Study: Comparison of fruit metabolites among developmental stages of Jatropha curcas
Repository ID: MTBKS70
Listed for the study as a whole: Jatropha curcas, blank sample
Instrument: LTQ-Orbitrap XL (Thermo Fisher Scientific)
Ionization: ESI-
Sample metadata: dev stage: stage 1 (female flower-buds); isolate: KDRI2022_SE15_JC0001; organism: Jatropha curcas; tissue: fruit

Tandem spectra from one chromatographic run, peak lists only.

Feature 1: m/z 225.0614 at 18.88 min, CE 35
{"mz": [178.9714, 207.0816], "y": [10000, 227]}

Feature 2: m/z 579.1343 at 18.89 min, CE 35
{"mz": [369.0921, 399.1403, 429.0990, 459.2080, 471.1307, 489.0798, 501.1205, 519.0893, 561.1091], "y": [1431, 2021, 591, 2710, 815, 10000, 281, 1738, 1553]}

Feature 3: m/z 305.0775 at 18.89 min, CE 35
{"mz": [114.9927, 132.0254, 144.1798, 146.0989, 171.1205, 172.1282, 189.0860, 190.1052, 199.2560, 207.0110, 208.0899, 243.1424, 261.0736, 287.0744], "y": [2075, 10000, 427, 3752, 1689, 461, 9922, 5903, 285, 1873, 750, 2079, 8960, 5723]}

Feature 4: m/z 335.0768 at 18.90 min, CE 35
{"mz": [289.0348], "y": [10000]}

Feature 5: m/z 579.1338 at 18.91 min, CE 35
{"mz": [369.1094, 399.1017, 429.1788, 441.2160, 459.0822, 471.1702, 489.0577, 501.0939, 519.1253, 543.0801, 561.1119], "y": [1492, 2252, 595, 260, 3862, 835, 10000, 324, 1700, 230, 1686]}

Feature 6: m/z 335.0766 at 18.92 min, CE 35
{"mz": [289.0565], "y": [10000]}

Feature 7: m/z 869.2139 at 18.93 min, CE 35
{"mz": [434.9936, 579.0695, 587.3522, 596.8583, 603.2251, 687.1182, 699.0093, 705.0910, 711.9802, 717.1909, 722.5314, 724.1790, 725.1829, 760.3156, 784.4478, 810.8932, 825.0567, 851.0472], "y": [1531, 7754, 1666, 1531, 1694, 3574, 1659, 2042, 1699, 3328, 1531, 2688, 1661, 2440, 2173, 2598, 10000, 1781]}

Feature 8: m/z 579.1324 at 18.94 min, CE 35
{"mz": [289.1481, 369.0898, 399.1535, 429.1490, 441.2022, 459.1099, 471.1403, 489.0831, 501.1717, 519.0605, 543.0982, 561.0577], "y": [607, 1686, 2683, 732, 524, 7661, 843, 10000, 356, 1874, 232, 1613]}

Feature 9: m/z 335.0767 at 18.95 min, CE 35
{"mz": [289.0841], "y": [10000]}

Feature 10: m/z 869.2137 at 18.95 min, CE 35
{"mz": [434.9832, 513.0173, 533.3607, 553.3965, 567.2953, 579.1634, 651.1748, 688.0408, 694.8931, 699.0378, 701.0210, 736.5701, 784.3492, 793.2693, 807.1520, 843.1700, 844.3716, 850.5551], "y": [2001, 2439, 2438, 1998, 1997, 2430, 2433, 1284, 3081, 10000, 2146, 2288, 1859, 9136, 1595, 2861, 1882, 3999]}

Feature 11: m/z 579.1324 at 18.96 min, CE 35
{"mz": [369.1417, 370.1626, 399.1245, 400.1591, 429.1356, 430.1799, 442.1949, 459.1098, 460.1490, 471.0818, 472.1259, 489.1473, 490.0678, 502.0961, 519.1148, 520.1646, 561.1538, 562.0471], "y": [1267, 1415, 2090, 2469, 499, 738, 724, 6274, 10000, 380, 748, 6313, 8833, 394, 1171, 1874, 964, 1683]}

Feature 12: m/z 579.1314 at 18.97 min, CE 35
{"mz": [289.0633, 369.1036, 399.0670, 429.1085, 441.2228, 459.1204, 471.0231, 489.0710, 501.1785, 519.0397, 543.0277, 561.0661], "y": [1312, 1411, 2590, 693, 663, 10000, 559, 6797, 353, 1231, 218, 1356]}

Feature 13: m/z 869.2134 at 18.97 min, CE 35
{"mz": [517.6529, 575.0400, 579.1916, 621.1854, 645.1818, 672.0866, 687.0929, 698.0910, 701.1808, 708.5710, 723.3080, 724.9990, 763.3624, 775.4360, 793.3007, 809.3431, 823.3004, 851.2670], "y": [2549, 5464, 10000, 3281, 7363, 3840, 2371, 2937, 3325, 2549, 2366, 3831, 3462, 5708, 2961, 2578, 3462, 7529]}

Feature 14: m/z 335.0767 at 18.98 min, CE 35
{"mz": [289.0558], "y": [10000]}

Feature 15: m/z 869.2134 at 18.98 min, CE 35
{"mz": [375.2854, 381.8320, 441.1594, 554.4795, 571.1143, 575.8407, 579.0618, 580.1529, 634.5066, 673.1589, 688.8917, 705.0748, 706.9425, 724.4457, 784.3818, 793.1080, 793.7093, 851.1324], "y": [1248, 1131, 991, 1904, 2971, 1267, 7700, 10000, 1935, 1182, 1050, 1511, 1511, 2363, 5996, 3279, 1643, 1193]}

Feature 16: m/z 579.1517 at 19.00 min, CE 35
{"mz": [289.2189, 369.1481, 399.1383, 429.2069, 441.1160, 459.0116, 471.0836, 489.0840, 501.0547, 519.0785, 561.1250], "y": [1709, 1278, 2289, 682, 693, 10000, 344, 5317, 271, 980, 1060]}

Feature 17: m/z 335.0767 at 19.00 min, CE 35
{"mz": [289.1175], "y": [10000]}

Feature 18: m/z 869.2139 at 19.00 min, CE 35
{"mz": [489.1183, 552.9028, 555.3008, 579.1422, 581.3956, 597.0655, 662.2299, 687.2182, 688.2162, 716.9802, 723.3143, 731.2864, 760.9310, 761.9898, 783.9725, 784.5803, 793.1755, 850.7032], "y": [627, 1600, 1398, 10000, 312, 373, 514, 323, 743, 563, 450, 283, 405, 517, 1090, 323, 384, 283]}

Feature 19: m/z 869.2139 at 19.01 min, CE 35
{"mz": [269.2546, 371.7413, 498.5087, 568.1149, 572.2054, 574.8315, 578.0554, 579.1050, 580.1118, 597.2404, 621.2438, 687.9105, 699.1806, 793.2300, 794.1326, 805.9277, 846.8074, 850.7737], "y": [573, 297, 390, 498, 408, 619, 452, 10000, 3796, 297, 548, 753, 550, 1320, 796, 527, 362, 812]}

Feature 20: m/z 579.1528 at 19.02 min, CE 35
{"mz": [289.1167, 369.1292, 399.2127, 429.1241, 441.1365, 459.0922, 471.1005, 489.1033, 501.0579, 519.1581, 561.0899], "y": [2004, 1250, 2212, 546, 757, 10000, 367, 4968, 248, 1025, 1037]}

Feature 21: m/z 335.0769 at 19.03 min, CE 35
{"mz": [289.0413], "y": [10000]}

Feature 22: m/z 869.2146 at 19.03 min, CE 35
{"mz": [413.3006, 432.9544, 435.0217, 459.1862, 508.4858, 553.1339, 571.1876, 579.1840, 580.8299, 663.0723, 688.5244, 728.1609, 771.1356, 779.3427, 786.5576, 797.3073, 845.1558, 856.0544], "y": [848, 726, 633, 344, 416, 361, 1478, 10000, 348, 524, 507, 345, 383, 290, 445, 455, 326, 546]}

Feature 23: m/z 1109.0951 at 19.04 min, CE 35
{"mz": [670.9934, 932.8632, 935.0013, 972.8289, 990.9082, 1048.7784], "y": [361, 1473, 2954, 4121, 231, 10000]}

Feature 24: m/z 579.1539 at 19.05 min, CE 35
{"mz": [289.0820, 369.0850, 399.1038, 429.1768, 441.1447, 459.1011, 471.0858, 489.0328, 501.1821, 519.0402, 561.0571], "y": [1655, 1169, 2236, 720, 763, 10000, 383, 5601, 318, 1121, 925]}

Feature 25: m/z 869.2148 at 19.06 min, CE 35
{"mz": [268.9683, 407.0405, 432.9907, 435.2788, 436.1410, 445.4582, 486.7701, 553.1772, 571.0861, 573.3288, 579.0888, 581.2652, 600.3846, 720.8123, 792.8498, 805.7536, 846.6030, 851.1835], "y": [1486, 1049, 2054, 1362, 1400, 1005, 1137, 4182, 5093, 1226, 10000, 966, 1136, 1293, 1699, 1182, 1227, 1531]}

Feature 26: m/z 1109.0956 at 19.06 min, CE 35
{"mz": [671.0274, 932.9171, 934.9108, 944.8713, 972.7742, 990.8348, 1048.7255], "y": [296, 1375, 2734, 256, 4011, 209, 10000]}

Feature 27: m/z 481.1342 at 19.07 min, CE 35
{"mz": [313.0768, 435.0315, 463.0912], "y": [1164, 10000, 260]}

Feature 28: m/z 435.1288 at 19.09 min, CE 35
{"mz": [125.1114, 137.0350, 227.1599, 253.1696, 271.0586, 289.0459, 297.1308, 313.1697], "y": [491, 10000, 260, 242, 3757, 7876, 801, 468]}

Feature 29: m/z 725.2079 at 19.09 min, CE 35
{"mz": [289.0517, 435.0459], "y": [3767, 10000]}

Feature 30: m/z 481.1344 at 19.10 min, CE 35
{"mz": [313.1934, 435.0817, 463.1321], "y": [380, 10000, 241]}

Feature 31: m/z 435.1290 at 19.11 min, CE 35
{"mz": [125.0806, 137.0270, 245.1397, 271.0927, 289.0616, 297.0206, 313.1811], "y": [455, 10000, 264, 3687, 7632, 920, 387]}

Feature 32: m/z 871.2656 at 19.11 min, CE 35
{"mz": [289.1461, 435.1119], "y": [224, 10000]}

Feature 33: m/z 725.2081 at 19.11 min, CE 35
{"mz": [271.1593, 289.1257, 435.0913], "y": [205, 3577, 10000]}

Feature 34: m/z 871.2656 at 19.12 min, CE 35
{"mz": [289.1619, 435.1599, 436.1016], "y": [334, 10000, 6172]}

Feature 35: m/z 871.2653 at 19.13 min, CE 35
{"mz": [435.0269], "y": [10000]}

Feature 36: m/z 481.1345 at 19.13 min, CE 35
{"mz": [435.0276, 463.0416], "y": [10000, 450]}

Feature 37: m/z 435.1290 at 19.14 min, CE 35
{"mz": [125.0857, 136.9860, 245.1175, 271.1520, 289.0811, 297.1426, 313.0745], "y": [540, 10000, 230, 3618, 7861, 770, 407]}

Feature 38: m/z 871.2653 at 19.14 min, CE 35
{"mz": [289.2273, 435.1317, 436.1032, 437.2181], "y": [366, 10000, 3240, 338]}

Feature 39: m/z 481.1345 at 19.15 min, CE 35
{"mz": [168.8879, 284.1337, 313.0546, 321.0478, 323.2968, 354.1703, 356.1053, 362.1587, 424.2314, 436.0270, 437.9883, 446.0604, 451.1391, 458.8192, 460.1483, 463.0218, 464.0695, 472.8833], "y": [223, 605, 1177, 230, 471, 313, 398, 279, 2101, 8926, 1793, 463, 1315, 790, 1127, 1722, 1482, 10000]}

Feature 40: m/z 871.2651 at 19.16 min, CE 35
{"mz": [289.1633, 435.1732], "y": [549, 10000]}

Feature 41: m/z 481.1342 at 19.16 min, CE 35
{"mz": [355.0184, 435.1812, 463.0939], "y": [253, 10000, 865]}

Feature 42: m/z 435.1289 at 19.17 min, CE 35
{"mz": [125.0171, 137.0705, 253.0520, 271.1340, 289.0864, 297.0566, 313.1589], "y": [470, 10000, 226, 3618, 7759, 678, 355]}

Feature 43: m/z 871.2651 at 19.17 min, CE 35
{"mz": [289.1814, 435.1353, 436.0947, 437.1427], "y": [325, 10000, 3625, 210]}

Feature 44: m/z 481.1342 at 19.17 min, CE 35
{"mz": [271.1641, 283.9737, 313.9150, 356.0316, 424.2295, 434.9801, 436.1344, 438.0882, 446.2576, 451.0898, 459.9860, 463.1260, 464.1223, 472.9007], "y": [277, 238, 486, 339, 804, 422, 3984, 563, 359, 525, 920, 858, 2434, 10000]}

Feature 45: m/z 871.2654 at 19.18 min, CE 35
{"mz": [271.1073, 435.1107], "y": [371, 10000]}

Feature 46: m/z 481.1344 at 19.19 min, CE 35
{"mz": [355.0754, 435.0522, 463.0418], "y": [367, 10000, 1735]}

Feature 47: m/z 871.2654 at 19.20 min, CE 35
{"mz": [289.2075, 435.1133, 436.0938], "y": [345, 10000, 4204]}

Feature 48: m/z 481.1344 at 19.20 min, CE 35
{"mz": [271.1481, 356.1100, 435.6772, 436.3230, 437.2553, 438.1024, 446.1781, 451.0760, 459.9480, 463.1145, 464.1048, 472.9478, 473.5734], "y": [333, 707, 945, 2494, 557, 692, 382, 1227, 1696, 940, 3088, 10000, 370]}

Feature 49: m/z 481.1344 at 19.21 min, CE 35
{"mz": [192.9506, 283.1328, 355.1381, 435.0666, 463.0421], "y": [278, 215, 602, 10000, 2698]}

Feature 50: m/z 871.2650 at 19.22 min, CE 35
{"mz": [289.1231, 435.1673], "y": [216, 10000]}

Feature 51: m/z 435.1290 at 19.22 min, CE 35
{"mz": [125.0912, 137.0196, 227.1659, 271.0523, 289.0415, 297.1485, 313.0998], "y": [491, 10000, 204, 3389, 7188, 858, 435]}

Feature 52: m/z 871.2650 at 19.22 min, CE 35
{"mz": [289.0940, 435.1240, 436.0586], "y": [219, 10000, 764]}

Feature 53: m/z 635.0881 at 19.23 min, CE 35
{"mz": [465.0412, 483.0563], "y": [10000, 209]}

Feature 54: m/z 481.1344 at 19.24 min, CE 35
{"mz": [283.1486, 355.0522, 435.0931, 437.1648, 463.0702], "y": [201, 560, 10000, 204, 2629]}

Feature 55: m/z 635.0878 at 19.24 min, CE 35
{"mz": [465.0328], "y": [10000]}

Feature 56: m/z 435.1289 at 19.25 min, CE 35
{"mz": [125.0309, 137.0183, 227.1095, 253.0804, 271.1189, 289.0276, 297.0803, 313.0712], "y": [513, 10000, 318, 226, 3586, 7734, 768, 488]}

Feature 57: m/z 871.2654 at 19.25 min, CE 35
{"mz": [289.1729, 435.0872], "y": [242, 10000]}

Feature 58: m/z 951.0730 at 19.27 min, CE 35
{"mz": [301.0363, 613.1077, 932.8489], "y": [362, 243, 10000]}

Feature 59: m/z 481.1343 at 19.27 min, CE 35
{"mz": [283.0935, 355.0555, 435.1440, 437.1282, 462.9760], "y": [214, 339, 10000, 343, 2568]}

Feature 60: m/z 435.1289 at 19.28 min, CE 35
{"mz": [125.1304, 137.0055, 227.1812, 271.1042, 289.0632, 297.1903, 313.1265], "y": [657, 10000, 203, 3896, 7666, 725, 468]}

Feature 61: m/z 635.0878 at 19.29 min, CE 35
{"mz": [465.0570, 483.0951], "y": [10000, 295]}

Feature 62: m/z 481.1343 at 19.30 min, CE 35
{"mz": [355.1563, 435.1454, 463.0262], "y": [361, 10000, 1261]}

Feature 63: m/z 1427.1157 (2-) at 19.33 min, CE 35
{"mz": [1427.1788], "y": [10000]}

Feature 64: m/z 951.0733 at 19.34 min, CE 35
{"mz": [301.0079, 613.0352, 932.8308], "y": [287, 256, 10000]}

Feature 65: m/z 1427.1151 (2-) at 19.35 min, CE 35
{"mz": [1427.5497], "y": [10000]}

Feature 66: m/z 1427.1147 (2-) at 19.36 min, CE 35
{"mz": [1428.8073], "y": [10000]}

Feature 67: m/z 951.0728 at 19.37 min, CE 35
{"mz": [301.1035, 612.9360, 932.8550], "y": [327, 255, 10000]}

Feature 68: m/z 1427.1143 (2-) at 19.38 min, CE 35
{"mz": [1426.9818], "y": [10000]}

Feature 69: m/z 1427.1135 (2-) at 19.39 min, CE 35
{"mz": [1427.8854], "y": [10000]}

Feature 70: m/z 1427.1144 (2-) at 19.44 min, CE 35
{"mz": [1426.6450], "y": [10000]}

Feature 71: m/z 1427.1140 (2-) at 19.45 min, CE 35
{"mz": [1329.0050, 1359.1484], "y": [10000, 4004]}

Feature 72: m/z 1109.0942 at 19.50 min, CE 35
{"mz": [670.9778, 932.8983, 934.8568, 944.8175, 972.8099, 990.8452, 1048.7512], "y": [312, 1198, 2659, 200, 4292, 251, 10000]}

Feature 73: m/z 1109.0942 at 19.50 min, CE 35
{"mz": [670.9332, 671.9646, 932.9951, 933.9744, 935.0684, 935.9308, 945.9337, 973.0554, 973.8743, 1049.1338, 1049.8108], "y": [231, 273, 352, 1295, 635, 2588, 240, 911, 4438, 1935, 10000]}

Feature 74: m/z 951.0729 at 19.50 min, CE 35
{"mz": [934.8203], "y": [10000]}
